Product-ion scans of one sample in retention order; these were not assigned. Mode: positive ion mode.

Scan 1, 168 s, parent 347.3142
89.061; 0.32
97.102; 0.04
133.090; 0.13
134.102; 0.05
150.110; 0.05
151.096; 1.00
155.117; 0.18
165.051; 0.08
174.125; 0.23
195.037; 0.08
287.222; 0.16
312.189; 0.08
329.212; 0.08
330.086; 0.08
347.309; 0.52

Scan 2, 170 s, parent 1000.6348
151.097; 0.35
347.316; 0.51
364.342; 1.00
525.180; 0.06
581.244; 0.12
637.304; 0.11
1000.643; 0.36

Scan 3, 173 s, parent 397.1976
119.086; 0.71
133.060; 0.07
135.076; 0.06
149.026; 0.09
149.092; 0.04
150.033; 0.11
195.036; 0.05
199.113; 0.05
249.071; 0.09
256.964; 0.14
263.129; 0.29
268.093; 0.04
274.977; 0.13
337.283; 0.04
380.211; 0.34
397.199; 1.00

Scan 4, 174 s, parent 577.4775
119.086; 0.23
120.089; 0.08
133.065; 0.05
263.128; 0.07
264.130; 0.05
398.205; 0.08
531.274; 0.07
532.278; 1.00

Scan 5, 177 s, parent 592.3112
321.028; 0.10
377.092; 0.47
433.153; 1.00
531.269; 0.07
539.444; 0.04
557.456; 0.22
575.287; 0.11
575.464; 0.20

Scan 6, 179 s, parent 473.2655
59.063; 0.22
59.083; 0.01
116.968; 0.03
195.035; 0.13
201.049; 0.01
237.081; 0.02
279.094; 0.11
279.290; 0.01
304.243; 0.01
305.188; 0.01
306.194; 0.02
413.216; 0.03
456.339; 0.01
473.265; 1.00

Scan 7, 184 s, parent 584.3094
159.081; 0.24
175.015; 0.05
196.028; 0.05
231.072; 0.07
253.119; 0.04
299.140; 0.08
483.195; 0.17
539.257; 1.00
567.464; 0.07
584.312; 0.74

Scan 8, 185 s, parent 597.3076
59.062; 0.10
119.083; 0.01
184.079; 0.01
195.031; 0.01
219.171; 0.01
263.237; 0.01
281.246; 0.04
299.250; 0.01
317.271; 0.01
340.175; 0.01
403.213; 0.01
403.352; 0.01
455.135; 0.07
537.281; 0.07
543.471; 0.01
544.474; 0.02
544.498; 0.01
561.216; 0.01
561.467; 0.01
561.495; 0.02
562.471; 0.02
562.497; 0.10
579.493; 0.02
597.308; 1.00

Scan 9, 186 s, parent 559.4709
59.063; 0.02
281.192; 0.07
476.020; 0.13
479.190; 0.13
542.270; 0.21
542.310; 0.14
559.475; 1.00

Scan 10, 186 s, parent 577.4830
119.086; 0.26
120.089; 0.09
263.127; 0.07
264.131; 0.07
397.202; 0.07
398.200; 0.06
531.272; 0.04
532.277; 1.00
577.479; 0.08

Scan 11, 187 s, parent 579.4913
59.062; 0.05
97.103; 0.09
119.084; 0.12
120.076; 0.05
133.062; 0.11
391.391; 0.05
398.208; 0.05
400.209; 0.24
525.456; 0.22
533.269; 0.22
534.278; 1.00
543.484; 0.33
561.482; 0.51
561.503; 0.28
579.485; 0.96

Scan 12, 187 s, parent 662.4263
161.131; 0.32
201.129; 0.06
203.143; 0.03
229.121; 0.03
255.137; 0.05
263.238; 0.15
267.134; 0.04
283.131; 0.07
301.142; 0.06
329.131; 0.03
347.150; 0.05
365.154; 0.05
367.237; 0.03
375.247; 0.05
403.249; 0.10
421.244; 0.05
421.270; 0.05
437.258; 0.03
451.365; 0.03
609.373; 0.04
627.385; 0.61
662.428; 1.00

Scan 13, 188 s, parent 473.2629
59.063; 0.15
195.033; 0.15
279.109; 0.06
353.205; 0.06
415.297; 0.02
456.291; 0.02
473.265; 1.00

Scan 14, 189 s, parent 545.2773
183.042; 0.13
229.003; 0.31
379.111; 0.07
435.169; 1.00
545.285; 0.37

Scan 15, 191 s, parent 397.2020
59.065; 0.15
91.056; 0.11
107.087; 0.05
119.086; 0.72
149.022; 0.77
150.022; 0.12
150.030; 0.37
195.034; 0.13
216.956; 0.09
256.964; 0.48
262.159; 0.08
274.974; 0.15
277.024; 0.32
361.355; 0.06
380.202; 0.12
380.217; 0.68
397.204; 1.00

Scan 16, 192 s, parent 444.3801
59.063; 0.33
100.111; 0.05
250.178; 0.08
309.210; 0.04
315.183; 0.04
323.223; 0.25
324.228; 1.00
328.235; 0.05
341.242; 0.16
342.238; 0.44
384.249; 0.27
399.248; 0.05
402.254; 0.05
427.384; 0.07
444.376; 0.85

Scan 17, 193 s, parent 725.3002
116.968; 0.09
134.978; 0.07
195.036; 1.00
367.283; 0.05
441.201; 0.16
689.494; 0.07
725.296; 0.49

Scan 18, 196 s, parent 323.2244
322.194; 0.01
323.226; 1.00
323.277; 0.01

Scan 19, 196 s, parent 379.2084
101.063; 0.05
109.100; 0.08
123.118; 0.11
149.020; 0.29
233.192; 0.18
251.207; 0.57
308.225; 0.34
326.233; 0.96
338.196; 0.20
344.244; 0.18
362.231; 0.09
362.253; 1.00

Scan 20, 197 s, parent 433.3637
107.087; 0.05
119.087; 0.18
120.087; 0.24
136.085; 0.14
319.286; 0.03
415.368; 0.26
416.217; 0.55
433.370; 1.00

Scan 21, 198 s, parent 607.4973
323.227; 0.96
341.237; 0.47
359.259; 0.06
607.497; 1.00

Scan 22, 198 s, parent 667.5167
309.209; 0.18
323.225; 0.39
327.220; 0.04
341.239; 0.20
359.257; 0.02
383.243; 0.09
607.499; 0.35
625.510; 0.02
625.529; 0.03
626.089; 0.02
665.357; 0.03
667.516; 1.00

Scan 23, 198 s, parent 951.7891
323.228; 0.04
607.501; 0.12
667.517; 1.00
891.780; 0.10
951.791; 0.26

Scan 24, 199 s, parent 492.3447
86.098; 0.02
125.002; 0.02
163.017; 0.02
251.047; 0.06
307.111; 0.07
320.334; 0.01
363.174; 0.19
419.236; 0.06
433.269; 0.12
457.333; 0.04
457.360; 0.01
475.269; 0.01
475.302; 0.16
492.342; 1.00

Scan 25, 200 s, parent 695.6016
217.018; 0.05
351.307; 1.00
411.051; 0.08
635.449; 0.10
695.592; 0.27

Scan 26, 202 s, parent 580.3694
116.966; 0.09
184.075; 0.05
195.035; 1.00
219.177; 0.17
520.256; 0.04
562.505; 0.05

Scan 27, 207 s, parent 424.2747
133.087; 0.07
149.023; 0.12
195.038; 0.06
237.147; 0.09
239.147; 0.20
323.225; 1.00
341.236; 0.44
359.248; 0.06
364.219; 0.07
379.208; 0.08
383.246; 0.13
401.254; 0.08
407.277; 0.09
407.334; 0.16
424.274; 0.72

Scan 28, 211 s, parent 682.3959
353.188; 0.08
581.277; 0.16
637.341; 1.00
665.338; 0.07

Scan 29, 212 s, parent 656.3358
583.250; 0.07
638.310; 0.07
639.310; 1.00
639.346; 0.62
656.341; 0.38

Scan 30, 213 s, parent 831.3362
116.972; 0.05
195.035; 1.00
637.326; 0.20
637.343; 0.48

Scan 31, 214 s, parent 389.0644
116.968; 0.33
134.979; 0.05
195.035; 1.00
371.055; 0.27
389.068; 0.08

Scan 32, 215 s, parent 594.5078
217.188; 0.04
279.231; 0.42
297.238; 0.06
405.367; 0.09
477.402; 0.04
523.446; 0.10
541.456; 0.24
559.468; 1.00
577.480; 0.75
577.513; 0.05
594.509; 0.21

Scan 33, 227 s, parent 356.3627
59.062; 1.00
161.096; 0.05
249.181; 0.05
298.308; 0.17
339.336; 0.04
356.362; 0.41

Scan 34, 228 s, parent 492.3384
116.967; 0.10
195.037; 0.83
251.046; 0.10
307.113; 0.12
363.173; 0.34
419.231; 0.11
419.255; 0.04
475.296; 0.33
492.344; 1.00

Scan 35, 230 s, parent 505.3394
59.064; 0.20
133.065; 0.05
134.064; 0.03
391.349; 0.01
429.367; 0.05
496.902; 0.01
505.340; 1.00

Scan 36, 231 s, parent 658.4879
133.066; 0.03
177.091; 0.29
459.259; 0.06
598.419; 0.03
658.488; 1.00

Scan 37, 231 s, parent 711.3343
59.065; 0.12
442.202; 0.06
517.366; 0.14
694.483; 0.09
711.334; 1.00

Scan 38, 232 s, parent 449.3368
59.062; 0.45
116.969; 0.06
255.000; 0.08
389.351; 0.09
449.340; 1.00

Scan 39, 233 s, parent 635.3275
59.066; 0.05
163.108; 0.02
219.168; 0.01
271.208; 0.05
361.091; 0.07
523.202; 0.15
579.166; 0.06
579.243; 0.04
579.266; 0.18
635.326; 1.00

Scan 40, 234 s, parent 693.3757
59.062; 0.08
633.430; 0.05
693.384; 1.00

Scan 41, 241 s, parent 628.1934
207.035; 0.05
223.063; 0.24
266.999; 0.12
281.050; 0.14
285.009; 0.08
297.085; 0.08
341.016; 0.15
355.070; 0.85
371.101; 1.00
429.092; 0.15
445.118; 0.28
593.153; 0.09
611.160; 0.07
628.194; 0.62

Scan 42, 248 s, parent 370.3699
57.072; 0.05
59.064; 1.00
83.090; 0.15
149.129; 0.06
203.186; 0.07
227.125; 0.08
230.247; 0.31
232.980; 0.10
312.327; 0.10
325.328; 0.37
335.222; 0.25
335.298; 0.06
352.178; 0.10
352.346; 0.13
353.245; 0.06
353.338; 0.64

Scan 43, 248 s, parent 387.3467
59.062; 0.08
71.086; 0.04
85.065; 0.18
110.106; 0.05
193.014; 0.05
193.054; 0.14
195.037; 0.17
247.239; 0.11
265.248; 0.10
326.969; 0.06
327.077; 0.49
328.081; 0.18
351.306; 0.06
369.340; 1.00
370.127; 0.10
370.183; 0.07

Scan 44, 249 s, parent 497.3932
59.064; 0.39
104.106; 0.07
105.108; 0.06
133.083; 0.16
184.073; 0.32
185.069; 0.08
185.080; 0.03
375.280; 0.12
415.269; 0.08
437.305; 0.29
453.255; 0.08
497.394; 1.00

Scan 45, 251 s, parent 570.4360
133.065; 0.06
177.091; 0.52
371.205; 0.12
489.460; 0.04
489.478; 0.02
517.460; 0.06
535.493; 0.03
553.483; 0.04
570.438; 1.00

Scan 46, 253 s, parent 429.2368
59.063; 0.26
241.956; 0.03
383.333; 0.01
383.352; 0.01
384.334; 0.01
394.386; 0.03
429.241; 1.00

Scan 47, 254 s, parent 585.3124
116.967; 0.11
195.034; 1.00
585.315; 0.15

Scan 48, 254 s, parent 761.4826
219.174; 0.92
688.388; 0.07
744.456; 0.11
744.491; 0.07
761.484; 1.00

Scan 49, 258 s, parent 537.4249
59.062; 0.18
191.107; 0.01
195.034; 0.28
240.229; 0.02
281.052; 0.04
282.050; 0.07
299.065; 0.02
327.970; 0.03
337.207; 0.02
343.297; 0.01
375.275; 0.02
416.039; 0.03
417.152; 0.03
433.285; 0.02
451.307; 0.01
477.182; 0.03
477.264; 0.03
477.333; 0.01
479.343; 0.02
479.367; 0.02
504.097; 0.02
505.430; 0.02
520.144; 0.05
537.422; 1.00

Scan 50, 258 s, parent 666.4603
119.083; 0.05
161.132; 0.30
201.129; 0.10
229.122; 0.09
237.169; 0.06
267.273; 0.06
279.102; 0.09
283.129; 0.11
301.147; 0.14
329.139; 0.11
347.147; 0.18
425.294; 0.08
443.291; 0.04
631.421; 1.00
649.308; 0.09

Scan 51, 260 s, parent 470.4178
100.113; 1.00
113.062; 0.11
175.134; 0.04
351.257; 0.16
369.274; 0.23
410.300; 0.14
453.305; 0.18
453.322; 0.48

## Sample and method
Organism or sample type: Homo sapiens
Sample: treatment: aromatase inhibitor therapy; method: positive mode; material: serum; clinical group: stopped therapy within 6 months due to arthralgia; time: 3 months
Data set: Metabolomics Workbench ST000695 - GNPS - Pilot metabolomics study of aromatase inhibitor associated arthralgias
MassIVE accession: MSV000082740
